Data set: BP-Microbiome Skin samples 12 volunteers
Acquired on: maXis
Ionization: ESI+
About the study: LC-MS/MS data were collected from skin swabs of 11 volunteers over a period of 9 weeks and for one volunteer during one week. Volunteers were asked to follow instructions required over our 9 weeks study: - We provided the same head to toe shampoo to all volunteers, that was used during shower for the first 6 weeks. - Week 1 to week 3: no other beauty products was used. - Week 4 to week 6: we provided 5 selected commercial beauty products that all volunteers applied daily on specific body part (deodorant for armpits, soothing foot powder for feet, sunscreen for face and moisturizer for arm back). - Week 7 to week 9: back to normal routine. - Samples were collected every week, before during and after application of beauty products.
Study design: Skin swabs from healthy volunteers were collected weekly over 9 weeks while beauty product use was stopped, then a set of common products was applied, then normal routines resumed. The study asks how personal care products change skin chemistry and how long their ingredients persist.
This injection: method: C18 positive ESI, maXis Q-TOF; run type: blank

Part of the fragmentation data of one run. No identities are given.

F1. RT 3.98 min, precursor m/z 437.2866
mass <- c(141.0709, 169.0859, 177.0885, 195.1010, 199.0723, 209.0838, 309.2299, 310.1044, 331.1843, 371.2340, 383.2456, 401.3168, 419.2954, 429.1754, 435.1916, 435.2292, 435.2675, 437.2855)
h <- c(344, 278, 300, 316, 283, 350, 333, 322, 300, 328, 355, 344, 316, 305, 627, 816, 477, 999)

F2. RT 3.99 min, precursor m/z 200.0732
mass <- c(91.0625, 94.0537, 106.0446, 109.0607, 136.0377, 142.9708, 143.0636, 155.0157, 156.0215, 157.0176, 174.0356, 177.9837, 183.0719, 183.1538, 183.1983, 184.0873, 196.9881, 200.0710)
h <- c(125, 280, 213, 201, 184, 301, 50, 631, 247, 313, 100, 205, 180, 263, 196, 155, 259, 999)

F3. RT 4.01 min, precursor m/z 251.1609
mass <- c(150.0884, 163.0504, 170.1239, 193.1233, 196.0294, 196.0962, 216.0057, 217.0676, 219.1403, 251.1632)
h <- c(184, 145, 123, 131, 145, 131, 142, 187, 148, 999)

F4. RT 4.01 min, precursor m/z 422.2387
mass <- c(123.0761, 126.0993, 163.1113, 183.0718, 195.1286, 217.1019, 227.1228, 228.1284, 245.1400, 247.1006, 269.1657, 310.1742, 329.1123, 357.1106, 385.2195, 387.1965, 388.2030, 405.1648)
h <- c(258, 228, 247, 361, 235, 570, 498, 247, 228, 273, 300, 213, 247, 216, 334, 999, 528, 216)

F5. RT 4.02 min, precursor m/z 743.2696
mass <- c(90.9753, 151.0715, 168.0740, 177.1148, 183.0315, 193.0847, 201.0551, 236.0919, 261.0577, 324.0930, 325.1034, 339.1743, 359.1529, 387.1454, 562.2017, 612.1391, 695.7268, 732.2539)
h <- c(521, 556, 573, 712, 617, 999, 565, 582, 556, 903, 521, 660, 556, 956, 504, 582, 530, 521)

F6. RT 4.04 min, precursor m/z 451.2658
mass <- c(114.1001, 127.0376, 155.1102, 163.1189, 174.1536, 203.8633, 213.1113, 223.0539, 225.0804, 227.1190, 233.1443, 319.1735, 337.1600, 351.1699, 431.2181, 449.2455, 449.2888, 451.2670)
h <- c(237, 213, 328, 245, 213, 221, 213, 249, 272, 344, 276, 225, 233, 229, 237, 612, 288, 999)

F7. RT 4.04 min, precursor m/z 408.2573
mass <- c(111.0809, 119.0928, 129.0848, 161.0941, 172.1029, 203.1289, 213.1100, 225.1102, 227.1280, 229.1488, 281.1718, 293.1164, 309.1807, 335.2245, 356.1936, 358.0692, 373.2239, 391.2591)
h <- c(738, 496, 362, 523, 349, 523, 684, 396, 429, 409, 469, 402, 375, 375, 382, 389, 999, 355)

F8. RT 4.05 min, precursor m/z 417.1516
mass <- c(99.0806, 112.0833, 181.0488, 183.1229, 188.0899, 190.0690, 191.0695, 209.1137, 215.1067, 223.0688, 235.1307, 239.1256, 283.0416, 289.0633, 309.1038, 330.1121, 367.2534, 400.2420)
h <- c(634, 874, 615, 596, 643, 663, 701, 653, 634, 624, 596, 653, 596, 701, 624, 999, 615, 634)

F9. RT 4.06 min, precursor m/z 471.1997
mass <- c(106.0753, 107.0488, 133.0645, 156.9926, 161.0692, 162.0667, 178.0765, 179.0948, 181.8688, 187.0728, 187.1070, 235.0753, 261.1039, 274.1099, 277.1233, 309.1487, 310.1526, 381.2981)
h <- c(77, 66, 78, 66, 112, 191, 148, 82, 86, 120, 67, 149, 94, 67, 92, 999, 281, 66)

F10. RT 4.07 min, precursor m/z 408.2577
mass <- c(113.0916, 124.0418, 152.1191, 161.1016, 167.1218, 171.1055, 189.1096, 191.1394, 213.0823, 213.1084, 283.0818, 301.1071, 337.1418, 343.2356, 350.2020, 373.2258, 374.2505, 375.2318)
h <- c(852, 837, 823, 837, 720, 720, 705, 999, 969, 955, 778, 720, 940, 823, 867, 720, 764, 867)

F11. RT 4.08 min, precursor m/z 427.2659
mass <- c(95.0530, 134.0578, 141.1133, 162.0669, 194.1219, 203.1147, 211.0933, 218.1232, 247.1725, 273.0609, 295.2235, 299.0959, 312.3347, 328.9320, 373.2090, 410.2546, 425.2430, 427.2653)
h <- c(154, 140, 194, 138, 200, 184, 140, 135, 167, 149, 140, 151, 159, 162, 173, 159, 157, 999)

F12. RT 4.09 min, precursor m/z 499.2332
mass <- c(111.0461, 121.0962, 125.0979, 139.1225, 209.1655, 227.1071, 229.1458, 261.1105, 261.1477, 262.1184, 269.1788, 291.2033, 321.2010, 359.1421, 359.2250, 417.1567, 497.2788, 499.2404)
h <- c(406, 495, 430, 455, 430, 463, 414, 463, 560, 471, 398, 528, 430, 422, 463, 641, 999, 471)

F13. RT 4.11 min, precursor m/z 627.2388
mass <- c(105.0683, 107.0876, 178.0554, 181.0456, 181.0821, 191.0709, 209.0814, 217.0853, 219.1110, 233.0781, 259.1663, 263.0822, 281.1087, 289.1548, 403.1389, 417.1537, 433.2499, 438.1214)
h <- c(325, 320, 304, 350, 299, 999, 690, 314, 380, 335, 345, 299, 304, 456, 304, 340, 309, 299)

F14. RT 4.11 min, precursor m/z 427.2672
mass <- c(99.0402, 109.1002, 151.0692, 151.1156, 208.1434, 211.1339, 223.1669, 233.0686, 244.0914, 267.0652, 269.1040, 275.1313, 277.1232, 292.0692, 336.1353, 387.1512, 395.1995, 427.2643)
h <- c(312, 277, 283, 329, 399, 312, 289, 421, 318, 329, 370, 283, 364, 283, 347, 294, 347, 999)

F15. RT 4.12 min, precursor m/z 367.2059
mass <- c(113.0663, 159.0795, 173.1504, 191.1038, 205.9893, 229.1440, 250.1539, 267.1541, 289.0602, 295.1656, 303.1598, 307.1848, 331.1715, 333.2150, 347.2732, 349.1948, 351.2000, 367.2068)
h <- c(331, 291, 364, 443, 377, 430, 397, 337, 258, 337, 318, 311, 225, 311, 390, 271, 232, 999)

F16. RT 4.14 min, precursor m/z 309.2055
mass <- c(91.0512, 149.0917, 159.0745, 165.0902, 166.1288, 173.0641, 194.1000, 199.1234, 202.0962, 233.1932, 239.0521, 265.1758, 272.1324, 274.2036, 275.0852, 290.2004, 290.8916, 291.2511)
h <- c(578, 605, 999, 670, 815, 867, 854, 683, 854, 618, 776, 578, 631, 788, 697, 776, 841, 683)

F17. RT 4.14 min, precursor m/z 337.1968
mass <- c(113.0917, 123.0410, 137.8407, 173.1138, 190.0445, 191.0104, 204.1147, 217.0756, 218.0824, 226.1197, 232.9898, 281.0888, 300.2456, 307.1430, 319.1205, 321.1534, 335.2291, 337.1939)
h <- c(216, 252, 193, 201, 232, 177, 193, 271, 260, 252, 263, 220, 287, 181, 177, 389, 193, 999)

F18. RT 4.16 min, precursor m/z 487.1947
mass <- c(123.0785, 125.0603, 177.0541, 178.0607, 193.1346, 221.0280, 223.0927, 249.1049, 249.1496, 263.1245, 278.1866, 279.1789, 285.1092, 316.1161, 325.1454, 325.2149, 326.1436, 429.1591)
h <- c(222, 240, 211, 207, 211, 292, 259, 237, 211, 266, 211, 215, 229, 281, 999, 281, 570, 222)

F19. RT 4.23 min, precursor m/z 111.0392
mass <- c(88.0190, 96.0091, 99.0131, 100.0099, 101.0151, 106.0119, 109.0255, 111.0377)
h <- c(76, 297, 999, 297, 526, 534, 519, 297)

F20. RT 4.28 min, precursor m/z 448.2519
mass <- c(97.0638, 107.0872, 137.0646, 143.1017, 171.0848, 177.0965, 217.0824, 221.1137, 247.0946, 249.1551, 301.1280, 309.1670, 338.1722, 368.1953, 411.2801, 413.2319, 445.3412, 446.3277)
h <- c(652, 739, 684, 576, 869, 586, 652, 586, 608, 684, 739, 565, 608, 586, 999, 554, 640, 619)

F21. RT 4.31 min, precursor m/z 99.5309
mass <- c(81.5208, 88.0228, 90.5228, 97.0267, 97.1442, 97.2794)
h <- c(327, 999, 528, 465, 138, 82)

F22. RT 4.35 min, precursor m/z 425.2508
mass <- c(137.0599, 181.1270, 209.1052, 215.1273, 216.0760, 217.1439, 218.1440, 226.1585, 243.1574, 259.0895, 307.1887, 315.2401, 339.2624, 373.2602, 391.2190, 406.3023, 423.2311, 423.2639)
h <- c(872, 858, 887, 971, 999, 746, 802, 746, 718, 858, 802, 774, 704, 760, 774, 872, 718, 844)

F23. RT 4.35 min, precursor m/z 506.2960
mass <- c(98.8859, 99.0461, 139.1118, 141.0709, 141.0945, 147.0572, 155.1029, 159.1095, 167.1424, 175.0784, 205.1399, 252.1450, 435.2508, 451.1577, 451.2760, 453.2884, 503.3020, 504.3437)
h <- c(795, 693, 659, 863, 613, 590, 726, 613, 613, 749, 590, 624, 999, 601, 636, 647, 851, 681)

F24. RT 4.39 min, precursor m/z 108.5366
mass <- c(86.5038, 98.5119, 104.0155, 106.5427)
h <- c(446, 999, 446, 568)

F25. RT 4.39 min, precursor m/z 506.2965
mass <- c(140.0669, 148.0909, 163.0785, 177.1257, 179.1075, 181.1203, 183.1151, 187.0909, 192.1166, 201.0435, 227.1224, 245.1382, 256.2051, 279.1119, 325.0215, 389.0783, 401.0902, 472.2607)
h <- c(353, 378, 414, 366, 372, 426, 384, 432, 481, 481, 999, 439, 402, 366, 414, 487, 475, 554)

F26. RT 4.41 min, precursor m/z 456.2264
mass <- c(155.1055, 161.1196, 170.0853, 171.0980, 189.1117, 211.0977, 245.1323, 251.0920, 267.1210, 276.0655, 291.2174, 343.1147, 397.2694, 409.1689, 428.0605, 440.4968, 454.2374, 456.2255)
h <- c(249, 174, 212, 184, 180, 513, 227, 168, 361, 174, 177, 187, 180, 258, 187, 202, 177, 999)

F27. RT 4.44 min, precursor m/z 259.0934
mass <- c(138.9563, 156.0949, 182.0782, 200.9026, 207.1380, 217.1587, 221.0281, 241.0943, 243.1328, 259.0908)
h <- c(150, 125, 240, 205, 240, 160, 80, 225, 335, 999)

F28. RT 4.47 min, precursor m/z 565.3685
mass <- c(101.0624, 121.1038, 132.0995, 161.0942, 262.1094, 279.1623, 283.0854, 304.1922, 377.1948, 391.1749, 415.8953, 422.2152, 457.3353, 484.7908, 497.1639, 515.3185, 563.3436, 565.3638)
h <- c(246, 214, 258, 234, 274, 222, 234, 254, 230, 234, 226, 222, 242, 250, 226, 226, 396, 999)

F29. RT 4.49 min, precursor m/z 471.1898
mass <- c(110.0658, 163.1191, 165.0927, 175.1153, 183.0987, 197.0804, 227.0564, 227.1207, 230.1251, 245.0708, 295.1453, 295.1726, 327.1393, 337.2626, 443.1123, 451.2931, 469.2406, 471.1874)
h <- c(367, 470, 393, 528, 367, 432, 612, 445, 412, 580, 354, 393, 367, 451, 380, 412, 400, 999)

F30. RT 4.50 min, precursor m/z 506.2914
mass <- c(107.0872, 163.1090, 173.1088, 178.1059, 193.1208, 212.1347, 227.1264, 228.1301, 229.1431, 245.1446, 265.0820, 286.1777, 301.1627, 303.1600, 361.1960, 366.1080, 406.2385, 471.2694)
h <- c(460, 445, 452, 394, 379, 481, 999, 766, 481, 875, 423, 539, 430, 445, 481, 481, 387, 678)

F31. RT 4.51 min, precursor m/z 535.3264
mass <- c(85.0676, 145.0297, 195.0595, 207.1008, 290.2174, 309.1657, 327.2221, 351.2635, 352.2217, 371.2266, 435.2760, 440.2005, 485.2813, 499.2943, 501.2779, 520.6031, 533.2585, 533.3027)
h <- c(657, 739, 766, 725, 985, 835, 766, 917, 821, 821, 684, 671, 808, 876, 780, 999, 931, 671)

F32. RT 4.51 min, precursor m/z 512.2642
mass <- c(99.0580, 121.1038, 125.1003, 159.1172, 163.1115, 187.0392, 211.2005, 245.9305, 249.1929, 257.1031, 267.0536, 360.1681, 395.2353, 439.2411, 445.2911, 473.2136, 493.2755, 509.3139)
h <- c(778, 999, 727, 856, 740, 974, 856, 805, 817, 843, 843, 753, 843, 817, 753, 921, 792, 805)

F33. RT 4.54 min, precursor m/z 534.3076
mass <- c(89.9826, 100.0458, 115.0706, 149.0989, 152.0751, 159.1071, 205.0460, 219.1110, 250.1099, 259.1247, 281.9225, 310.1150, 319.1844, 437.2522, 453.3435, 519.6733, 532.3379, 534.3132)
h <- c(462, 595, 462, 561, 479, 677, 537, 479, 487, 487, 462, 520, 495, 462, 537, 553, 495, 999)

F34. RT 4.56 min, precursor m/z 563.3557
mass <- c(133.0998, 171.1211, 269.1724, 291.1967, 305.1706, 317.1347, 393.2100, 441.2601, 457.3010, 463.1479, 505.3430, 511.3051, 525.3700, 527.3053, 544.3077, 544.4515, 561.3471, 563.3540)
h <- c(233, 206, 199, 196, 192, 213, 213, 199, 189, 192, 179, 199, 186, 179, 179, 192, 182, 999)

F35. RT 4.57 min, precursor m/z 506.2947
mass <- c(209.1110, 227.1264, 228.1320, 231.1347, 275.1016, 283.1515, 344.1055, 431.6665, 453.2487, 454.2491, 455.2501, 469.2729, 471.2549, 471.3382, 472.2562, 497.1726, 504.2945, 506.2935)
h <- c(243, 999, 321, 225, 239, 581, 232, 225, 225, 235, 275, 260, 803, 378, 321, 250, 253, 382)

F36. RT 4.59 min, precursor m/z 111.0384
mass <- c(79.0171, 87.0018, 88.0227, 90.0052, 97.0279, 98.9432, 99.0184, 106.0344, 109.0379)
h <- c(741, 679, 659, 999, 453, 288, 752, 453, 773)

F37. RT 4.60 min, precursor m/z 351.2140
mass <- c(140.0715, 150.1250, 167.1090, 181.1324, 183.0961, 189.1302, 189.8800, 191.1422, 217.0501, 231.1786, 246.0769, 247.1227, 255.0447, 274.7291, 311.1450, 317.1808, 334.3081, 335.1701)
h <- c(770, 650, 590, 999, 662, 650, 578, 482, 602, 590, 530, 614, 554, 915, 855, 542, 590, 710)

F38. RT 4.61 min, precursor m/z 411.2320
mass <- c(97.0658, 101.0564, 119.0820, 139.0710, 151.0765, 157.0973, 189.0892, 197.0858, 203.0581, 209.1225, 213.1259, 229.0677, 231.1726, 267.1281, 297.2115, 341.1801, 369.1112, 383.1911)
h <- c(922, 829, 829, 983, 722, 829, 783, 999, 952, 922, 814, 876, 768, 783, 829, 968, 968, 783)

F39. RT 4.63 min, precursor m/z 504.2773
mass <- c(109.1044, 121.0993, 192.0779, 227.1272, 246.1393, 280.8054, 297.1019, 320.1298, 325.1467, 346.1516, 355.2162, 394.0423, 396.2474, 403.1429, 419.7026, 468.1843, 469.2259, 471.2520)
h <- c(522, 596, 504, 999, 568, 614, 559, 550, 697, 504, 513, 495, 532, 486, 770, 495, 843, 715)

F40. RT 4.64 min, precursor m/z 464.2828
mass <- c(125.0968, 173.1322, 179.1022, 185.1274, 209.8246, 227.1313, 231.1274, 241.1405, 242.1480, 246.1392, 259.1616, 277.2127, 358.2051, 404.9573, 423.2289, 429.2429, 430.2453, 462.3016)
h <- c(556, 530, 539, 521, 739, 999, 547, 938, 521, 712, 756, 573, 530, 591, 530, 669, 565, 652)

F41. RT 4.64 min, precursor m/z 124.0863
mass <- c(91.0285, 104.8668, 107.0851, 124.0896)
h <- c(710, 670, 381, 999)

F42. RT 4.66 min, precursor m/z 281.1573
mass <- c(99.0461, 173.1347, 187.1153, 193.0655, 193.1041, 197.0580, 198.0723, 211.0719, 212.0698, 217.1498, 219.0993, 226.1197, 230.1673, 233.0960, 247.1290, 264.1635, 265.1564, 281.1553)
h <- c(412, 333, 327, 309, 309, 672, 297, 672, 412, 315, 345, 394, 345, 272, 279, 279, 285, 999)

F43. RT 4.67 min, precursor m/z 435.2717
mass <- c(111.1174, 135.0773, 147.0814, 162.1304, 174.0882, 179.0037, 193.0819, 249.1614, 268.1071, 279.0627, 331.1824, 381.2325, 400.1470, 400.2703, 417.1246, 433.1900, 433.2516, 435.2712)
h <- c(242, 224, 292, 306, 228, 292, 228, 306, 274, 237, 246, 242, 315, 224, 219, 274, 338, 999)

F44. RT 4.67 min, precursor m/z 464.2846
mass <- c(120.0865, 123.0785, 133.0622, 137.0972, 151.0374, 154.0920, 176.0821, 187.1479, 259.1952, 267.0762, 284.1668, 285.1562, 299.1271, 323.1461, 364.1402, 409.2249, 417.2058, 429.2415)
h <- c(721, 680, 985, 721, 930, 846, 708, 999, 874, 708, 833, 819, 721, 791, 902, 708, 680, 819)

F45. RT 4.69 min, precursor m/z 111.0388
mass <- c(87.0055, 91.0246, 93.0711, 97.0305, 99.0102, 102.0340, 111.0419)
h <- c(776, 776, 644, 815, 999, 657, 723)

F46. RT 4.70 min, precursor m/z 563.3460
mass <- c(95.0861, 123.0806, 173.0928, 195.1010, 222.1643, 277.0868, 290.1122, 315.0848, 363.1696, 373.1884, 383.2067, 388.3176, 449.3018, 504.2633, 526.3666, 527.3192, 545.3472, 563.3508)
h <- c(311, 344, 311, 328, 322, 339, 339, 349, 306, 317, 377, 322, 317, 420, 317, 399, 311, 999)

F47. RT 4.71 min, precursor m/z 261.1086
mass <- c(106.0528, 141.0189, 145.1038, 151.1180, 156.1072, 171.0770, 185.0975, 199.1677, 215.1622, 222.0517, 225.1461, 245.1858, 246.1486, 254.1027, 255.0860, 261.1089)
h <- c(297, 312, 236, 205, 271, 251, 348, 215, 236, 266, 256, 287, 266, 379, 282, 999)

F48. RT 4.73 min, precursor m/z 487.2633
mass <- c(89.0234, 140.0833, 207.0634, 211.0703, 227.1350, 253.0612, 283.2123, 285.1057, 295.1656, 347.1508, 363.7380, 385.2563, 467.2298, 469.1138, 471.2735, 485.2064, 485.2625, 487.2645)
h <- c(455, 585, 463, 455, 617, 495, 430, 503, 560, 447, 487, 455, 447, 447, 601, 999, 609, 479)

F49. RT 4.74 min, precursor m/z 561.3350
mass <- c(125.1037, 135.1188, 143.1064, 155.1030, 212.1433, 221.0486, 223.1254, 273.2024, 351.2522, 390.9783, 391.2456, 400.9905, 451.2212, 507.3663, 527.3217, 536.4935, 541.2189, 561.3326)
h <- c(387, 351, 309, 315, 488, 387, 357, 494, 309, 309, 416, 339, 321, 321, 410, 458, 303, 999)

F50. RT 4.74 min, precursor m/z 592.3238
mass <- c(119.0843, 123.0454, 142.8141, 148.0981, 177.0568, 205.0802, 213.0882, 266.1154, 267.1347, 339.1709, 369.2412, 396.1407, 411.1736, 519.3245, 519.3698, 533.2889, 536.3277, 554.6577)
h <- c(786, 893, 919, 986, 786, 813, 839, 813, 919, 826, 999, 866, 773, 919, 786, 786, 759, 853)

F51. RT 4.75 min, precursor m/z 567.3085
mass <- c(109.0659, 155.1054, 157.0625, 168.0741, 175.0705, 177.0503, 191.1093, 199.1425, 219.1227, 227.1432, 261.1351, 269.1367, 358.9654, 387.3312, 453.1785, 558.8135, 564.3467, 565.3726)
h <- c(382, 395, 426, 555, 364, 444, 370, 358, 339, 339, 426, 426, 364, 364, 370, 351, 401, 999)

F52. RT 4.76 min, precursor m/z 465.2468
mass <- c(108.0913, 140.0645, 195.1094, 249.1425, 250.1539, 264.1829, 267.1541, 275.1577, 311.0819, 315.0813, 317.1632, 324.7274, 393.2299, 406.3224, 448.1185, 463.2756, 463.3226, 465.2434)
h <- c(409, 454, 357, 298, 331, 337, 298, 396, 396, 350, 422, 389, 318, 337, 311, 675, 350, 999)

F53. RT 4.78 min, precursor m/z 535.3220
mass <- c(137.0971, 189.0536, 205.1228, 212.1345, 227.1251, 272.3060, 275.2004, 285.0419, 372.1346, 375.1164, 410.2266, 461.2674, 461.3144, 491.2990, 501.3167, 533.1693, 533.2863, 535.3171)
h <- c(374, 374, 421, 374, 374, 435, 340, 442, 455, 380, 387, 360, 401, 353, 421, 421, 999, 612)

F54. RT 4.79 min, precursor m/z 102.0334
mass <- c(79.0166, 84.9612, 88.0257, 97.0246, 99.8748)
h <- c(704, 434, 999, 573, 174)

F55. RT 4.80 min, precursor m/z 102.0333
mass <- c(79.0237, 85.8670, 88.0248, 97.0296, 100.0338)
h <- c(318, 152, 999, 654, 281)

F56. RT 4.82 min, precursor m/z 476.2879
mass <- c(119.0821, 127.0736, 134.0672, 151.1107, 193.1622, 231.1636, 239.1012, 257.1349, 267.9248, 275.0819, 320.1903, 335.2139, 357.2424, 389.1526, 439.3206, 460.2435, 468.7137, 474.3124)
h <- c(805, 999, 701, 716, 701, 686, 775, 820, 701, 835, 745, 880, 701, 954, 894, 790, 730, 671)

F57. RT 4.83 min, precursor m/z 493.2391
mass <- c(159.1146, 175.1495, 185.1111, 207.1408, 215.1245, 247.0572, 315.2014, 322.3282, 333.1824, 337.1348, 351.1479, 358.1072, 393.2537, 420.2853, 441.2604, 441.3022, 474.2432, 493.2382)
h <- c(500, 384, 384, 463, 384, 449, 384, 398, 463, 384, 391, 427, 456, 398, 434, 376, 391, 999)

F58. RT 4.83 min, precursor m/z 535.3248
mass <- c(166.0648, 175.1232, 183.1366, 184.0773, 191.0736, 237.0951, 267.1607, 290.1394, 323.2283, 352.1470, 356.8293, 419.2793, 429.1715, 462.3144, 518.3148, 519.3305, 533.3127, 535.3305)
h <- c(346, 478, 390, 478, 339, 339, 659, 346, 396, 440, 358, 396, 402, 408, 440, 578, 955, 999)

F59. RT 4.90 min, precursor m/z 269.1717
mass <- c(105.0377, 128.9584, 141.0921, 200.0721, 223.1373, 224.1390, 245.0550, 246.8414, 251.0129, 253.1813, 269.1743)
h <- c(174, 177, 241, 145, 227, 149, 96, 74, 191, 195, 999)

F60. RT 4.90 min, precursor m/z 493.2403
mass <- c(83.0861, 110.9749, 191.1064, 221.0130, 245.1390, 249.1487, 280.0896, 285.1124, 290.1426, 317.2126, 323.0779, 348.9495, 419.3441, 473.2693, 491.2329, 491.2637, 491.2990, 493.2400)
h <- c(148, 170, 146, 153, 153, 131, 131, 153, 160, 167, 139, 139, 146, 165, 134, 203, 220, 999)

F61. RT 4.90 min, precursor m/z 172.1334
mass <- c(109.1028, 114.0917, 119.0820, 125.9867, 126.1273, 137.9853, 148.9775, 154.1204, 155.1052)
h <- c(999, 404, 436, 357, 389, 602, 547, 428, 817)

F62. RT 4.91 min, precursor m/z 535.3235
mass <- c(119.0907, 150.1031, 165.0926, 185.0704, 201.1266, 218.1145, 222.1494, 233.1444, 235.0789, 255.0923, 277.1959, 362.2457, 375.2242, 420.2443, 518.3209, 533.2689, 533.4171, 535.3217)
h <- c(456, 572, 470, 413, 442, 442, 478, 420, 413, 434, 434, 420, 594, 586, 586, 427, 528, 999)

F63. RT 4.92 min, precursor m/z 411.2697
mass <- c(137.0598, 140.0644, 151.1093, 155.1053, 170.1188, 195.0704, 207.1321, 211.1714, 227.1371, 235.1612, 271.1721, 293.2050, 309.2123, 319.2304, 359.2590, 379.2475, 388.2196, 411.2709)
h <- c(291, 363, 327, 274, 297, 339, 357, 357, 351, 315, 303, 339, 345, 274, 399, 280, 422, 999)

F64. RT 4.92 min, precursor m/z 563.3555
mass <- c(99.0461, 101.0604, 133.1044, 153.0892, 227.1281, 228.1329, 267.1540, 274.1395, 348.2332, 419.2464, 441.8825, 447.2729, 454.3639, 487.3983, 489.3709, 527.3443, 561.3378, 563.3599)
h <- c(580, 647, 628, 571, 542, 571, 571, 599, 580, 599, 580, 695, 552, 752, 542, 542, 999, 999)

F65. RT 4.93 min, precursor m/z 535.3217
mass <- c(152.1142, 165.1437, 183.1027, 184.0739, 217.1262, 235.1003, 243.1201, 293.0382, 293.0994, 333.1931, 375.1780, 465.3452, 468.1024, 500.5114, 501.2811, 501.3612, 519.3218, 535.3276)
h <- c(379, 416, 385, 348, 379, 385, 465, 348, 335, 440, 410, 348, 379, 490, 354, 341, 348, 999)

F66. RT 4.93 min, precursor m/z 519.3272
mass <- c(131.1233, 137.0971, 159.0819, 215.0397, 219.1517, 231.1272, 234.1867, 262.1028, 331.2111, 344.9911, 366.2028, 394.3422, 465.2680, 480.8242, 484.3616, 513.4651, 517.2688, 519.3235)
h <- c(305, 318, 264, 287, 296, 363, 255, 255, 367, 287, 255, 291, 345, 336, 264, 300, 659, 999)

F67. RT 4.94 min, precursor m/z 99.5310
mass <- c(80.0306, 88.0357, 89.4177, 90.5264, 99.5294)
h <- c(191, 153, 183, 603, 999)

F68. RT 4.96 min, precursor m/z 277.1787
mass <- c(99.0836, 135.0632, 139.1131, 165.0849, 180.9557, 189.1164, 190.9827, 192.0832, 194.8705, 233.1261, 234.1380, 241.0507, 243.0797, 247.1475, 249.1674, 265.1011, 266.1281, 269.1266)
h <- c(591, 732, 661, 535, 84, 999, 760, 521, 788, 675, 478, 704, 732, 802, 352, 915, 985, 774)

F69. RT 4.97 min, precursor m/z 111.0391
mass <- c(79.0183, 97.0277, 99.0085)
h <- c(135, 999, 547)

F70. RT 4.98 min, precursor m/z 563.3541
mass <- c(97.0657, 111.0817, 127.1116, 251.1767, 259.1662, 263.0724, 290.1629, 335.0280, 347.2137, 371.2109, 381.2943, 523.2639, 525.3669, 539.7073, 547.4288, 561.2964, 561.3447, 563.3554)
h <- c(254, 281, 270, 230, 290, 230, 254, 246, 234, 297, 278, 254, 242, 238, 234, 238, 392, 999)

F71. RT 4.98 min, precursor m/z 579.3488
mass <- c(83.0843, 99.0401, 119.0842, 143.1016, 257.9674, 282.1494, 311.2291, 363.2112, 379.1468, 409.2165, 435.2423, 443.3086, 463.2677, 548.1453, 559.3538, 560.2662, 563.3762, 577.3334)
h <- c(853, 799, 812, 786, 812, 760, 706, 746, 786, 839, 746, 799, 839, 706, 799, 733, 999, 812)

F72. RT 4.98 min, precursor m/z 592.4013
mass <- c(81.0744, 125.1002, 153.0941, 157.1247, 167.1038, 189.1100, 207.1521, 227.1251, 245.1338, 257.1443, 267.0760, 277.2109, 301.1589, 399.2408, 417.2624, 439.2724, 538.3549, 573.3143)
h <- c(621, 567, 630, 540, 531, 585, 567, 531, 999, 585, 585, 603, 576, 945, 549, 738, 576, 558)

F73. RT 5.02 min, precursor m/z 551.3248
mass <- c(143.1184, 153.0524, 171.0771, 205.0917, 227.1283, 295.2018, 349.0762, 382.1492, 405.1614, 418.9294, 425.1165, 434.2977, 438.9709, 473.3001, 500.3081, 519.3610, 527.5204, 549.3621)
h <- c(328, 268, 289, 333, 322, 426, 344, 284, 273, 279, 295, 464, 339, 322, 273, 279, 371, 999)

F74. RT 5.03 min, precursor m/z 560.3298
mass <- c(126.0962, 143.0685, 227.1389, 247.1697, 249.1866, 255.1688, 277.1730, 277.2194, 429.1758, 431.2415, 474.9666, 515.2239, 523.3509, 527.7442, 540.3639, 541.2932, 542.3481, 557.2641)
h <- c(586, 586, 662, 619, 619, 652, 597, 597, 652, 608, 597, 630, 684, 652, 999, 619, 619, 652)
